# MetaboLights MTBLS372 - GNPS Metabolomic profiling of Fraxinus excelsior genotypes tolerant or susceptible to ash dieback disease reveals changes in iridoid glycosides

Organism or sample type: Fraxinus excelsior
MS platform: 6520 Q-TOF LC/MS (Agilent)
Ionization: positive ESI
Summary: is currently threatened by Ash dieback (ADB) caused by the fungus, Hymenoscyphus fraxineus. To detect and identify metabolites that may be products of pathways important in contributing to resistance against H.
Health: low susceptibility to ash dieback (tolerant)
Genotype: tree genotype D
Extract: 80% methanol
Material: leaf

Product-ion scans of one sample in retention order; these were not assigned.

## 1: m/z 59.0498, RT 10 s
|| ProductMz || intensity ||
|| 59.050 || 100 ||
|| 40.495 || 24 ||
|| 41.039 || 16 ||
|| 43.052 || 8 ||
|| 42.035 || 7 ||
|| 42.054 || 2 ||
|| 40.553 || 2 ||
|| 43.017 || 2 ||
|| 40.704 || 1 ||
|| 40.567 || 1 ||
|| 44.017 || 1 ||

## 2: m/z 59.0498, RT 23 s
|| ProductMz || intensity ||
|| 59.050 || 100 ||
|| 40.496 || 18 ||
|| 41.039 || 17 ||
|| 43.056 || 9 ||
|| 42.034 || 7 ||
|| 47.508 || 4 ||
|| 47.524 || 2 ||
|| 42.058 || 1 ||
|| 41.130 || 1 ||
|| 40.552 || 1 ||
|| 54.259 || 1 ||

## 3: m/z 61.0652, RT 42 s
|| ProductMz || intensity ||
|| 43.055 || 100 ||
|| 40.494 || 48 ||
|| 41.037 || 18 ||
|| 43.111 || 7 ||
|| 42.586 || 4 ||
|| 40.587 || 4 ||
|| 40.919 || 3 ||
|| 58.384 || 3 ||

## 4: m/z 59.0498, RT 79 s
|| ProductMz || intensity ||
|| 59.050 || 100 ||
|| 43.056 || 37 ||
|| 43.018 || 8 ||
|| 41.038 || 8 ||
|| 42.341 || 4 ||
|| 43.116 || 2 ||
|| 43.180 || 1 ||
|| 42.038 || 1 ||

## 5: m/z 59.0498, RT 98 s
|| ProductMz || intensity ||
|| 59.049 || 100 ||
|| 40.495 || 12 ||
|| 41.038 || 10 ||
|| 43.055 || 7 ||
|| 42.035 || 7 ||
|| 47.510 || 4 ||
|| 44.026 || 3 ||
|| 43.025 || 1 ||
|| 40.553 || 1 ||
|| 43.987 || 1 ||

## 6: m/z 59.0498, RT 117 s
|| ProductMz || intensity ||
|| 59.049 || 100 ||
|| 40.494 || 10 ||
|| 41.039 || 8 ||
|| 43.056 || 7 ||
|| 43.102 || 1 ||

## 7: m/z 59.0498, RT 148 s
|| ProductMz || intensity ||
|| 59.049 || 100 ||
|| 40.492 || 11 ||
|| 41.039 || 10 ||
|| 43.061 || 3 ||
|| 42.035 || 2 ||

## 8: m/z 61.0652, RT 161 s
|| ProductMz || intensity ||
|| 43.053 || 100 ||
|| 41.037 || 32 ||
|| 41.494 || 20 ||
|| 40.497 || 11 ||
|| 42.161 || 7 ||
|| 43.127 || 7 ||
|| 43.112 || 7 ||
|| 43.090 || 6 ||
|| 41.518 || 6 ||

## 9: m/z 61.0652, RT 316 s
|| ProductMz || intensity ||
|| 40.494 || 100 ||
|| 41.041 || 27 ||
|| 44.018 || 13 ||
|| 43.053 || 13 ||
|| 43.074 || 4 ||
|| 40.764 || 4 ||
|| 40.748 || 4 ||
|| 40.337 || 4 ||
|| 44.043 || 4 ||

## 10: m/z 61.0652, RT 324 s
|| ProductMz || intensity ||
|| 43.054 || 100 ||
|| 56.964 || 12 ||
|| 43.112 || 9 ||
|| 43.018 || 5 ||
|| 43.248 || 5 ||
|| 42.380 || 4 ||
|| 50.624 || 3 ||

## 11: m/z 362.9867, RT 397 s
|| ProductMz || intensity ||
|| 174.993 || 100 ||
|| 114.969 || 94 ||
|| 232.996 || 85 ||
|| 156.985 || 47 ||
|| 190.985 || 42 ||
|| 200.969 || 38 ||
|| 217.000 || 26 ||
|| 128.985 || 18 ||
|| 172.970 || 14 ||
|| 157.983 || 13 ||
|| 100.973 || 11 ||
|| 175.062 || 11 ||
|| 85.097 || 11 ||
|| 158.007 || 9 ||
|| 202.982 || 8 ||
|| 86.976 || 8 ||
|| 142.961 || 8 ||
|| 158.997 || 8 ||

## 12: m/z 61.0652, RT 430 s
|| ProductMz || intensity ||
|| 43.054 || 100 ||
|| 41.039 || 92 ||
|| 40.493 || 50 ||
|| 43.258 || 9 ||
|| 43.198 || 7 ||
|| 41.082 || 7 ||
|| 40.523 || 7 ||
|| 45.471 || 5 ||
|| 41.257 || 5 ||

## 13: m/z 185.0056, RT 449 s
|| ProductMz || intensity ||
|| 84.960 || 100 ||
|| 169.010 || 24 ||
|| 169.093 || 9 ||
|| 97.051 || 7 ||
|| 80.961 || 6 ||
|| 64.068 || 6 ||
|| 89.086 || 6 ||

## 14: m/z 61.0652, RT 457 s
|| ProductMz || intensity ||
|| 43.055 || 100 ||
|| 41.039 || 24 ||
|| 46.996 || 7 ||
|| 43.103 || 6 ||
|| 43.178 || 4 ||
|| 56.270 || 4 ||

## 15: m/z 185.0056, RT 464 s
|| ProductMz || intensity ||
|| 84.960 || 100 ||
|| 185.006 || 34 ||
|| 100.078 || 26 ||
|| 116.961 || 18 ||
|| 85.072 || 5 ||
|| 124.105 || 5 ||
|| 85.040 || 4 ||
|| 61.060 || 4 ||
|| 149.854 || 4 ||
|| 154.880 || 4 ||

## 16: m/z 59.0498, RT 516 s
|| ProductMz || intensity ||
|| 59.050 || 100 ||
|| 40.494 || 18 ||
|| 41.040 || 12 ||
|| 43.054 || 12 ||
|| 43.018 || 7 ||
|| 42.037 || 5 ||
|| 40.520 || 3 ||
|| 43.790 || 1 ||
|| 43.093 || 1 ||
|| 40.552 || 1 ||

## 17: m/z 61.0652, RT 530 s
|| ProductMz || intensity ||
|| 43.056 || 100 ||
|| 41.038 || 34 ||
|| 44.011 || 15 ||
|| 40.495 || 13 ||
|| 44.063 || 12 ||
|| 40.510 || 7 ||
|| 40.673 || 7 ||
|| 43.795 || 7 ||
|| 40.654 || 4 ||
|| 41.078 || 4 ||

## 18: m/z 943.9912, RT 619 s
|| ProductMz || intensity ||
|| 943.993 || 100 ||
|| 136.058 || 29 ||
|| 789.603 || 22 ||
|| 281.062 || 13 ||
|| 40.999 || 10 ||
|| 889.137 || 8 ||
|| 137.056 || 7 ||
|| 754.898 || 7 ||
|| 659.858 || 7 ||
|| 185.921 || 5 ||
|| 897.639 || 5 ||
|| 301.105 || 5 ||
|| 468.844 || 5 ||
|| 676.912 || 5 ||
|| 91.024 || 5 ||
|| 567.666 || 5 ||
|| 625.608 || 5 ||
|| 830.319 || 4 ||

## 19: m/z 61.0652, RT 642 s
|| ProductMz || intensity ||
|| 43.056 || 100 ||
|| 44.014 || 32 ||
|| 40.614 || 8 ||
|| 43.093 || 7 ||
|| 43.112 || 4 ||
|| 40.674 || 4 ||
|| 54.985 || 4 ||
|| 51.238 || 4 ||

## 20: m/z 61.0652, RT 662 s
|| ProductMz || intensity ||
|| 43.055 || 100 ||
|| 40.495 || 49 ||
|| 41.037 || 20 ||
|| 43.079 || 19 ||
|| 43.131 || 12 ||
|| 44.013 || 11 ||
|| 52.302 || 8 ||
|| 43.116 || 6 ||
|| 40.741 || 6 ||
|| 42.090 || 5 ||

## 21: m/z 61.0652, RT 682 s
|| ProductMz || intensity ||
|| 43.054 || 100 ||
|| 40.495 || 94 ||
|| 41.040 || 12 ||
|| 40.544 || 8 ||
|| 55.687 || 5 ||
|| 43.558 || 4 ||

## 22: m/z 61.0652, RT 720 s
|| ProductMz || intensity ||
|| 43.055 || 100 ||
|| 41.037 || 17 ||
|| 41.077 || 5 ||

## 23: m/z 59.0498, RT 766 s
|| ProductMz || intensity ||
|| 59.050 || 100 ||
|| 43.054 || 11 ||
|| 40.494 || 9 ||
|| 41.040 || 6 ||
|| 43.018 || 6 ||
|| 42.746 || 3 ||
|| 57.092 || 2 ||
|| 42.032 || 2 ||
|| 42.049 || 1 ||
|| 43.113 || 1 ||
|| 43.087 || 1 ||

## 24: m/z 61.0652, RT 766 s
|| ProductMz || intensity ||
|| 43.055 || 100 ||
|| 40.495 || 80 ||
|| 43.019 || 21 ||
|| 43.080 || 15 ||
|| 42.490 || 14 ||

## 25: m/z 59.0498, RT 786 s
|| ProductMz || intensity ||
|| 59.049 || 100 ||
|| 43.055 || 13 ||
|| 41.039 || 11 ||
|| 40.495 || 8 ||
|| 42.032 || 3 ||
|| 43.017 || 2 ||
|| 42.869 || 1 ||
|| 45.310 || 1 ||
|| 42.060 || 1 ||

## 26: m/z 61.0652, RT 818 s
|| ProductMz || intensity ||
|| 43.056 || 100 ||
|| 56.962 || 19 ||
|| 43.549 || 18 ||
|| 40.494 || 16 ||
|| 41.039 || 13 ||
|| 44.026 || 8 ||
|| 43.445 || 7 ||
|| 44.830 || 7 ||
|| 41.022 || 6 ||
|| 43.751 || 5 ||

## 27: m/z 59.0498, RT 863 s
|| ProductMz || intensity ||
|| 59.050 || 100 ||
|| 40.495 || 23 ||
|| 41.038 || 4 ||
|| 43.056 || 4 ||
|| 42.490 || 4 ||
|| 42.715 || 2 ||
|| 43.023 || 2 ||
|| 40.526 || 2 ||
|| 40.163 || 2 ||
|| 50.855 || 1 ||
|| 41.098 || 1 ||

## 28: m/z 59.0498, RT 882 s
|| ProductMz || intensity ||
|| 59.050 || 100 ||
|| 41.040 || 21 ||
|| 40.494 || 11 ||
|| 43.054 || 7 ||
|| 41.067 || 4 ||
|| 44.022 || 3 ||
|| 45.040 || 3 ||
|| 48.456 || 2 ||
|| 42.902 || 1 ||

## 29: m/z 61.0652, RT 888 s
|| ProductMz || intensity ||
|| 43.054 || 100 ||
|| 40.495 || 46 ||
|| 44.056 || 45 ||
|| 41.037 || 43 ||
|| 54.591 || 17 ||
|| 44.014 || 13 ||
|| 41.057 || 13 ||
|| 40.523 || 10 ||
|| 43.003 || 5 ||
|| 40.869 || 5 ||
|| 44.418 || 4 ||
|| 41.089 || 4 ||
|| 41.279 || 4 ||
|| 43.094 || 4 ||
|| 43.110 || 3 ||

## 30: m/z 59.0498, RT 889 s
|| ProductMz || intensity ||
|| 59.049 || 100 ||
|| 40.495 || 15 ||
|| 43.050 || 10 ||
|| 41.039 || 10 ||
|| 42.034 || 10 ||
|| 43.016 || 3 ||
|| 43.070 || 3 ||
|| 54.414 || 2 ||
|| 43.821 || 2 ||
|| 44.216 || 1 ||
|| 41.427 || 1 ||
|| 56.166 || 1 ||

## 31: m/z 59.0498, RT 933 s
|| ProductMz || intensity ||
|| 59.050 || 100 ||
|| 41.038 || 11 ||
|| 43.053 || 10 ||
|| 42.035 || 3 ||
|| 40.491 || 3 ||
|| 43.016 || 2 ||
|| 40.683 || 1 ||
|| 41.073 || 1 ||
|| 43.140 || 1 ||

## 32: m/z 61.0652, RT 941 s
|| ProductMz || intensity ||
|| 43.054 || 100 ||
|| 43.096 || 6 ||
|| 42.691 || 3 ||

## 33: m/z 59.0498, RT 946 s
|| ProductMz || intensity ||
|| 59.050 || 100 ||
|| 43.015 || 12 ||
|| 40.498 || 10 ||
|| 41.039 || 7 ||
|| 42.032 || 4 ||
|| 43.051 || 2 ||
|| 40.707 || 2 ||
|| 40.530 || 2 ||
|| 43.073 || 1 ||

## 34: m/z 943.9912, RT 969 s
|| ProductMz || intensity ||
|| 943.989 || 100 ||
|| 136.063 || 35 ||
|| 137.064 || 18 ||
|| 452.652 || 10 ||
|| 251.307 || 9 ||
|| 855.612 || 8 ||
|| 603.733 || 8 ||
|| 99.867 || 7 ||
|| 810.234 || 6 ||
|| 383.935 || 5 ||
|| 342.696 || 5 ||
|| 498.259 || 5 ||
|| 758.486 || 5 ||
|| 855.544 || 5 ||
|| 297.292 || 5 ||
|| 145.812 || 4 ||
|| 272.875 || 4 ||
|| 60.947 || 4 ||

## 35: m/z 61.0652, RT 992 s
|| ProductMz || intensity ||
|| 43.054 || 100 ||
|| 40.494 || 46 ||
|| 53.993 || 18 ||
|| 40.517 || 12 ||
|| 43.569 || 5 ||
|| 48.629 || 4 ||
|| 40.709 || 4 ||
|| 43.112 || 4 ||
|| 40.551 || 3 ||

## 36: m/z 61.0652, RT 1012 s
|| ProductMz || intensity ||
|| 43.055 || 100 ||
|| 40.496 || 72 ||
|| 45.018 || 35 ||
|| 41.039 || 18 ||
|| 43.588 || 11 ||
|| 43.116 || 6 ||
|| 43.141 || 5 ||
|| 43.603 || 4 ||
|| 42.845 || 4 ||
|| 43.624 || 4 ||
|| 40.563 || 4 ||
|| 49.574 || 4 ||
|| 54.356 || 4 ||

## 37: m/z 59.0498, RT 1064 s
|| ProductMz || intensity ||
|| 59.050 || 100 ||
|| 40.495 || 20 ||
|| 43.054 || 7 ||
|| 41.039 || 6 ||
|| 42.040 || 5 ||
|| 43.016 || 2 ||
|| 44.059 || 1 ||
|| 43.082 || 1 ||
|| 47.910 || 1 ||

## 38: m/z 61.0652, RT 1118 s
|| ProductMz || intensity ||
|| 41.040 || 100 ||
|| 43.053 || 66 ||
|| 41.493 || 64 ||
|| 40.495 || 15 ||
|| 45.014 || 8 ||
|| 41.094 || 6 ||

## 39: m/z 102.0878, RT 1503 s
|| ProductMz || intensity ||
|| 43.052 || 100 ||
|| 42.032 || 44 ||
|| 41.037 || 17 ||
|| 61.005 || 5 ||
|| 64.014 || 4 ||
|| 44.056 || 3 ||

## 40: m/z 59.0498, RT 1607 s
|| ProductMz || intensity ||
|| 59.048 || 100 ||
|| 41.037 || 16 ||
|| 43.053 || 15 ||
|| 42.034 || 7 ||
|| 40.491 || 4 ||
|| 44.033 || 3 ||
|| 43.020 || 3 ||
|| 43.773 || 2 ||

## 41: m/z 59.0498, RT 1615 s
|| ProductMz || intensity ||
|| 59.049 || 100 ||
|| 41.038 || 25 ||
|| 40.495 || 15 ||
|| 43.056 || 13 ||
|| 43.019 || 12 ||
|| 42.037 || 4 ||
|| 41.431 || 3 ||
|| 42.188 || 1 ||
|| 40.549 || 1 ||
|| 43.099 || 1 ||
|| 44.018 || 1 ||

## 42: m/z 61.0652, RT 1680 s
|| ProductMz || intensity ||
|| 43.053 || 100 ||
|| 44.056 || 17 ||
|| 44.014 || 8 ||
|| 41.464 || 8 ||
|| 41.040 || 8 ||
|| 41.063 || 5 ||
|| 49.323 || 4 ||

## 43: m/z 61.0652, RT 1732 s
|| ProductMz || intensity ||
|| 43.055 || 100 ||
|| 40.498 || 14 ||
|| 43.099 || 11 ||
|| 42.364 || 4 ||

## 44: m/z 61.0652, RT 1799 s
|| ProductMz || intensity ||
|| 43.054 || 100 ||
|| 56.960 || 13 ||
|| 43.105 || 7 ||
|| 43.537 || 4 ||

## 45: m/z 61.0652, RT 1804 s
|| ProductMz || intensity ||
|| 43.055 || 100 ||
|| 41.038 || 18 ||
|| 43.103 || 13 ||
|| 40.639 || 7 ||
|| 43.201 || 5 ||
|| 40.207 || 5 ||
|| 43.690 || 5 ||
|| 43.138 || 5 ||

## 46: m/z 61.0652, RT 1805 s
|| ProductMz || intensity ||
|| 43.054 || 100 ||
|| 41.036 || 23 ||
|| 42.488 || 18 ||
|| 40.501 || 17 ||
|| 42.507 || 9 ||
|| 41.057 || 8 ||
|| 43.183 || 6 ||
|| 58.961 || 6 ||
|| 41.212 || 5 ||
|| 43.638 || 5 ||

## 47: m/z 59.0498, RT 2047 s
|| ProductMz || intensity ||
|| 59.050 || 100 ||
|| 43.017 || 19 ||
|| 41.037 || 8 ||
|| 42.036 || 7 ||
|| 43.048 || 2 ||
|| 48.633 || 2 ||
|| 43.129 || 2 ||
|| 41.180 || 1 ||

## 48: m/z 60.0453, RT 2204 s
|| ProductMz || intensity ||
|| 60.045 || 100 ||
|| 43.019 || 58 ||
|| 43.051 || 7 ||
|| 43.076 || 5 ||
|| 43.216 || 2 ||
|| 43.324 || 2 ||

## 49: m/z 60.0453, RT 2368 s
|| ProductMz || intensity ||
|| 60.045 || 100 ||
|| 43.018 || 66 ||
|| 42.034 || 11 ||
|| 43.692 || 4 ||
